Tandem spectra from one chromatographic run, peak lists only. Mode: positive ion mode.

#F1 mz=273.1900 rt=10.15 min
strong (>30%): 105.069 182.095 259.138
medium (5-30%): 81.075 83.082 93.053 97.106 98.962 105.074 132.081 133.066 161.067 161.092 189.021 189.096 212.161 213.173 231.113 245.117 255.181 258.087 259.148

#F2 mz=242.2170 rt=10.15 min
strong (>30%): 88.079 102.089 102.096 116.109
medium (5-30%): 58.033 79.056 86.069 88.072 91.055 97.061 114.101 119.045 130.121 155.081 157.108 158.140 161.107 173.057 200.146 201.071 224.232 225.244

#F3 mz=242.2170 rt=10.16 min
strong (>30%): 57.071 88.074 102.091 116.105 116.113 130.108
medium (5-30%): 69.070 71.088 73.052 97.104 105.068 130.124 144.135 158.093 158.160 186.131 186.185 186.223 191.040 200.070 201.066 213.140

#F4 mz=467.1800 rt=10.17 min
strong (>30%): 198.966 242.950 242.961 311.093 355.069 355.086
medium (5-30%): 89.063 93.073 100.079 100.111 133.091 151.149 156.059 164.107 206.119 225.096 355.097 369.136 373.263 385.182 421.316 450.118

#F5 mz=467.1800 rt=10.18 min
strong (>30%): 198.965 242.956 311.093 355.079
medium (5-30%): 155.015 198.978 312.100 313.273 337.080 356.075 356.086 385.185
weak (<5%): 81.072 89.063 133.087 173.139 224.945 375.254 385.169 407.221 426.256 427.203

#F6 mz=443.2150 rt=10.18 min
strong (>30%): 109.105 135.122 188.035 213.172 218.118 219.103 261.065 270.137 309.164 362.160 363.163 366.223 385.255 403.246 409.269
medium (5-30%): 81.070 121.068 177.113 220.137 276.117 314.973 372.183

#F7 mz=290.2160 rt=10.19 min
strong (>30%): 95.081 112.077 121.097 123.043 123.127 132.982 133.004 138.094 147.117 161.026 161.133 162.138 163.080 189.071 193.106 206.163 219.118 220.115 260.151 260.161 261.143 262.260

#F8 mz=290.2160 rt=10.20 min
strong (>30%): 105.072 119.087 147.123 173.133 175.055 260.150 261.156 274.163
medium (5-30%): 93.071 119.927 121.104 179.042 203.178 212.137 213.131 221.133 228.115 230.080 233.120 257.137 263.086 274.150

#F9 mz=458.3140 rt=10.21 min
strong (>30%): 89.060 133.088 339.323 339.340
medium (5-30%): 71.087 99.089 121.063 147.086 165.091 166.104 173.098 209.113 209.128 279.178 291.236 307.171 308.348 340.326 389.329 424.275 441.324 458.320

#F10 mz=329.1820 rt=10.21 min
strong (>30%): 187.112
medium (5-30%): 129.075 157.067 171.080 187.121 188.109 213.133 248.212
weak (<5%): 117.075 145.067 188.119 199.112 213.119 224.114 226.144 227.133 227.141 227.153 239.096 247.119 269.188 269.199

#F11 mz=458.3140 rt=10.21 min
strong (>30%): 89.061 121.065 291.226 315.184 339.199 339.326
medium (5-30%): 85.102 121.076 133.086 139.084 165.088 195.112 209.127 247.208 247.222 291.241 339.346 340.336 357.161 367.202 373.173 383.168

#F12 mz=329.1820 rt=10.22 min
strong (>30%): 187.111 187.121
medium (5-30%): 128.076 133.100 139.013 171.074 171.087 178.082 188.110 188.128 189.163 201.132 213.121 213.142 218.009 227.146 241.126 271.113 289.242 304.759 311.205 312.239

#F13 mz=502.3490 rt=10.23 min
strong (>30%): 121.066 133.084 165.093 291.233 380.120
medium (5-30%): 89.061 131.074 134.095 147.082 177.115 178.111 209.117 247.207 248.209 292.232 332.193 359.204 359.216 379.162 381.123 381.138 485.376

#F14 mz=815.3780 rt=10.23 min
strong (>30%): 467.206 733.280 815.382
medium (5-30%): 468.221 732.307 733.307 734.304
weak (<5%): 181.104 198.974 278.166 329.065 372.184 387.150 468.196 490.243 490.287 660.469 690.308 729.327 774.328 774.358 798.168

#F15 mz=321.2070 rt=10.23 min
strong (>30%): 109.108 159.116 231.137 290.115
medium (5-30%): 109.099 131.097 135.119 136.120 143.055 165.161 172.087 194.102 198.048 201.176 209.128 217.199 235.110 250.163 264.158 279.177 281.045 292.203

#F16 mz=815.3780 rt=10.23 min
strong (>30%): 467.205 733.286 815.387
medium (5-30%): 371.174 468.212 733.324 734.280 734.301
weak (<5%): 355.088 405.304 456.387 459.302 467.236 478.022 479.287 483.187 611.377 652.910 692.357 693.348 774.325 780.377

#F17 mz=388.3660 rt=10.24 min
strong (>30%): 91.054 296.331
medium (5-30%): 297.336

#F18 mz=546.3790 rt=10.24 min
strong (>30%): 89.058 133.088 165.087 247.203 291.232 403.230
medium (5-30%): 85.101 121.061 147.081 165.098 177.114 193.125 209.118 273.224 291.248 335.256 383.122 403.249 424.147 424.171 529.384 546.385

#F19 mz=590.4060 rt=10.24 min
strong (>30%): 89.059 133.084 133.092 177.113 247.201 291.231 292.240 450.366 573.400
medium (5-30%): 89.065 121.065 121.070 175.107 247.221 279.165 289.254 335.263 336.259 447.265 447.303 465.254 544.328

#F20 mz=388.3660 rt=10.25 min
strong (>30%): 91.055 296.332
medium (5-30%): 297.336

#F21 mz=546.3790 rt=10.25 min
strong (>30%): 133.087 165.091 247.206 291.233 403.236
medium (5-30%): 71.085 89.060 121.062 131.066 173.103 177.115 191.104 209.114 273.227 292.237 315.178 335.256 404.233 423.118 511.340 529.372 530.379

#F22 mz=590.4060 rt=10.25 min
strong (>30%): 89.061 133.087 291.232
medium (5-30%): 90.067 147.084 165.093 177.112 209.116 212.132 221.134 235.136 247.206 247.219 292.239 329.192 335.262 427.744 447.258 450.365 573.402 574.400 590.403

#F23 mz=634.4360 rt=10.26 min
strong (>30%): 89.061 133.087 177.113 291.232 617.427
medium (5-30%): 131.069 147.080 165.090 177.122 211.134 221.139 247.207 248.209 265.161 275.253 279.164 289.252 289.263 292.236 403.235 491.282 618.444

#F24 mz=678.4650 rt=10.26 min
strong (>30%): 133.087 291.233 661.452
medium (5-30%): 87.043 89.060 89.066 131.071 165.089 175.101 177.110 177.120 193.125 209.126 221.134 235.132 247.199 247.211 273.220 359.213 535.313 662.452 678.455

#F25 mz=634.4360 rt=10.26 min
strong (>30%): 89.060 131.072 133.086 133.092 177.111 291.232 617.426
medium (5-30%): 87.047 121.065 127.148 147.088 165.090 175.094 209.119 221.143 247.201 247.207 273.219 292.234 299.186 335.258 491.287

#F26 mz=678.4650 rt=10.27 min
strong (>30%): 133.087 177.114 291.232 661.446 662.461
medium (5-30%): 87.043 89.060 133.097 147.084 175.094 209.119 221.135 221.147 222.141 255.156 292.233 309.186 335.250 335.265 536.329 599.889 661.467

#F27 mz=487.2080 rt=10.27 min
strong (>30%): 365.147
weak (<5%): 142.944

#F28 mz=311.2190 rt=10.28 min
strong (>30%): 81.069 83.085 83.090 95.010 95.084 107.087 121.106 123.115 151.148 155.086 177.171 217.158 253.126 258.239 267.209 294.143 294.162
medium (5-30%): 85.097 87.025 163.145 267.107 283.125

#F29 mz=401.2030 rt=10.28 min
strong (>30%): 73.066 91.053 125.029 129.979 172.118 174.151 193.119 244.118 247.213 273.199 283.264 302.212 320.315 322.966 323.198 342.285 361.161
medium (5-30%): 121.096 173.089 224.155 314.206 339.239

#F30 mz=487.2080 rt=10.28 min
strong (>30%): 365.145
medium (5-30%): 367.285
weak (<5%): 364.209

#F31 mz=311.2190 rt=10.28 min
strong (>30%): 83.964 107.089 123.114 137.140 149.135 165.088 173.108 179.185 187.137 189.050 189.159 191.179 199.143 221.182 225.156 235.150 294.220
medium (5-30%): 95.087 171.110 184.110 187.116 209.091

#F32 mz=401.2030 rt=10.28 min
strong (>30%): 161.018 279.180 287.115 299.130 319.225 337.144 341.253 360.258
medium (5-30%): 176.147 192.184 196.861 199.000 225.161 235.075 241.206 277.144 298.248 309.138 339.292 345.166 360.229 360.289

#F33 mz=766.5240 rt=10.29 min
strong (>30%): 133.087 291.234 749.511 766.526
medium (5-30%): 88.051 89.058 89.065 127.146 127.160 131.070 144.079 163.123 175.099 177.111 211.133 219.123 221.141 299.183 335.250 397.248 688.466 750.523

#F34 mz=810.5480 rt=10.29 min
strong (>30%): 810.559
medium (5-30%): 131.068 133.088 175.099 177.106 177.115 265.168 291.229 335.258 353.214 793.520 793.548 794.523
weak (<5%): 87.042 89.061 131.075 219.120 221.138 309.203 318.251 574.418 667.383

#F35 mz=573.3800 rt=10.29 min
strong (>30%): 121.069 133.086 291.232 295.234 315.172 369.299 483.307 488.243 539.369
medium (5-30%): 89.060 136.124 145.078 147.089 167.080 209.125 228.129 247.216 346.120 390.224 490.144 533.333 537.381

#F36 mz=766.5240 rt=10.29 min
strong (>30%): 133.085 749.505 766.534
medium (5-30%): 89.057 133.097 177.113 247.214 279.174 291.235 292.243 317.255 335.255 353.213 750.516
weak (<5%): 87.043 89.067 175.101 219.121 265.169 623.346 643.458 705.473

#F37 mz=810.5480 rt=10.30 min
strong (>30%): 810.559
medium (5-30%): 131.070 133.086 255.167 291.234 353.220 793.534 794.550
weak (<5%): 89.064 131.065 175.092 175.101 177.109 177.118 219.122 279.160 299.180 309.193 335.269 397.247 729.300 750.513

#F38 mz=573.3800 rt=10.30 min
strong (>30%): 69.053 107.056 133.082 147.081 233.142 247.212 268.160 291.225 363.180 371.162 433.234 500.256 573.385
medium (5-30%): 121.067 169.029 234.221 274.056 329.133 359.067 372.181 402.850 403.130

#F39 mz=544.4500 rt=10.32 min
strong (>30%): 526.463
medium (5-30%): 527.467
weak (<5%): 382.130 403.067 427.353 427.369

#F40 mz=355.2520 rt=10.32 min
strong (>30%): 56.061 79.052 81.074 86.068 93.081 109.105 132.084 139.009 143.088 164.876 165.871 193.079 207.103 226.870 254.868 255.882 263.192 281.142 285.294 293.279 314.242 353.242

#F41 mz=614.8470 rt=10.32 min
strong (>30%): 72.095 89.052 89.061 126.060 144.068 166.090 188.099 196.104 263.179 289.204 289.736 315.042 371.161 441.266 492.292 515.335 520.259 549.232 557.238 573.316 584.781 597.352

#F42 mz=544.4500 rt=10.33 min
strong (>30%): 526.460
medium (5-30%): 487.237 527.470
weak (<5%): 81.077 96.052 120.064 166.053 211.123 230.139 239.156 241.198 372.174 380.163 382.354 399.377 427.357 441.265 462.309 499.306 521.823

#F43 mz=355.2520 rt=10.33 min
strong (>30%): 71.086 84.043 93.067 95.094 97.066 105.073 126.096 151.115 164.869 165.879 167.121 210.882 235.149 238.215 254.883 294.220 305.229 312.231 314.235 315.121 315.227
medium (5-30%): 120.092

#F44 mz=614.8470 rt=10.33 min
strong (>30%): 89.059 119.055 120.049 144.064 212.143 286.150 291.227 332.376 383.701 407.199 441.263 481.228 495.245 553.125 555.340 556.452 573.365 599.904
medium (5-30%): 273.255 335.297 499.338 597.455

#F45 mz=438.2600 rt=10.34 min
strong (>30%): 89.064 91.057 95.077 100.114 119.091 145.072 145.100 147.122 197.126 257.152 283.176 296.838 315.198 324.117 349.272 357.181 357.322 371.159 392.235 397.185 416.237
medium (5-30%): 357.159

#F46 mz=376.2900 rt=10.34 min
strong (>30%): 107.088 111.121 154.018 203.188 246.087 335.208 335.245
medium (5-30%): 103.040 109.103 127.045 154.071 175.152 249.094 261.062 267.073 303.224 318.134 330.327 335.146 337.202 340.250 358.323

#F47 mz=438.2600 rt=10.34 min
strong (>30%): 119.086 145.098 150.089 165.030 223.183 235.166 236.192 249.223 255.180 256.182 266.092 279.176 287.199 315.201 351.125 351.236 357.303 371.171 378.290 379.364 383.189 398.282

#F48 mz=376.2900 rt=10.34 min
strong (>30%): 275.284 307.198 358.288 376.288
medium (5-30%): 123.113 143.113 145.100 147.078 161.056 171.116 179.072 181.130 181.951 189.128 239.154 263.219 319.095 319.261 336.218 349.269 358.309 359.204

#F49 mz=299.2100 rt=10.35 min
strong (>30%): 67.055 69.074 81.075 83.088 95.082 97.100 105.038 107.086 109.107 113.056 123.114 123.122 137.133 147.078 165.165 176.118 230.153 249.262 281.206
medium (5-30%): 133.079 159.118 216.146

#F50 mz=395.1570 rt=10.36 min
strong (>30%): 98.098 100.119 143.111 151.018 169.046 207.121 231.216 233.063 247.109 254.244 258.248 260.250 265.251 279.131 290.823 303.203 313.338 314.330 332.237 340.240 349.184 355.033

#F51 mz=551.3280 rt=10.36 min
strong (>30%): 111.041 112.112 190.128 199.091 317.144 443.197 449.206 478.293 505.333 506.769

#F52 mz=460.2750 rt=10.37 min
strong (>30%): 69.064 101.063 125.100 126.051 147.117 150.101 178.118 188.156 197.034 223.030 228.189 241.162 283.104 292.268 293.259 303.191 359.231 379.166 413.140 417.251 419.253 442.342

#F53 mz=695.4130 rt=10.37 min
strong (>30%): 554.407 555.411
medium (5-30%): 208.143 224.129 298.162 367.283 482.390
weak (<5%): 124.112 212.035 226.143 299.191 314.283 440.246 464.371 479.777 589.400 594.736 654.362 678.480 689.102

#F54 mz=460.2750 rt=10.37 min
strong (>30%): 85.108 87.051 95.087 123.119 133.105 144.073 163.114 208.131 215.162 219.134 243.127 244.968 252.259 285.257 330.125 332.088 345.152 371.174 379.217 386.783 415.238 420.208

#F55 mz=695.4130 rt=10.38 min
strong (>30%): 554.405 555.409
medium (5-30%): 89.067 224.126 298.165 367.285 402.034 483.377
weak (<5%): 242.139 243.136 299.170 299.185 313.271 352.183 436.268 465.386 467.380 472.382 536.385 591.395 622.303 655.331

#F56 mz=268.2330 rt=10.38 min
strong (>30%): 186.186
medium (5-30%): 88.076 187.188
weak (<5%): 102.090 116.109

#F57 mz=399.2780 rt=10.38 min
strong (>30%): 81.982 145.107 174.136 187.112 231.181 243.187 251.188 269.223 282.056 315.162 341.262 342.284 359.196 359.208 359.236 381.286 382.201
medium (5-30%): 109.096 162.997 234.968 247.168 321.268

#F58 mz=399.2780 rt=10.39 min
strong (>30%): 147.112 155.112 189.015 227.062 251.955 265.164 300.152 305.156 315.154 348.294 356.249 359.202 381.293
medium (5-30%): 107.085 139.107 149.094 162.137 190.089 270.091 293.223 307.172 372.295

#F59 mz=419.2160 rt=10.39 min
strong (>30%): 144.994 149.028 245.024 269.008 293.180 333.251 337.192 379.219 419.212
medium (5-30%): 149.093 209.125 213.161 277.194 286.164 297.265 337.059 372.288 373.279 378.208 379.156 379.242 401.250

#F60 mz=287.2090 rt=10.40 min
strong (>30%): 81.066 83.084 97.100 119.084 133.110 145.062 147.095 161.131 173.057 173.101 188.059 188.113 203.165 204.119 205.135 218.195 219.113 244.133 259.165 272.113 272.145 273.152

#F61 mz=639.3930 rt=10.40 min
strong (>30%): 200.136 265.185 266.136 294.049 296.209 319.232 325.272 389.167 445.275 449.666 450.334 484.188 496.357 558.271 592.312 600.190 609.022
medium (5-30%): 114.960 293.179 441.148 545.401 616.666

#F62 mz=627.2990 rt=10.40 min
strong (>30%): 110.036 169.066 210.087 218.062 235.118 240.157 241.120 330.174 353.179 385.093 416.199 425.263 429.222 437.213 444.941 485.299 497.339 508.750 535.038 569.253 587.348 610.318

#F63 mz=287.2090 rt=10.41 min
strong (>30%): 77.004 83.089 111.118 121.100 127.051 157.105 168.103 171.086 172.058 173.059 175.074 187.079 205.116 218.112 231.119 243.120 246.183 258.143 259.135 260.100 260.181 273.159

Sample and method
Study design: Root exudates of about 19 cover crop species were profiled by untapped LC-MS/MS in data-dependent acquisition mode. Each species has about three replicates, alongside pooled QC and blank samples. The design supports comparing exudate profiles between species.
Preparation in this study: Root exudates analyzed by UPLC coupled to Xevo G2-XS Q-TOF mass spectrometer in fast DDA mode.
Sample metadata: run type: pooled QC
Project: CoverCrop RootExudates LCMS/MS DDA
Keywords: cover crops
Accession: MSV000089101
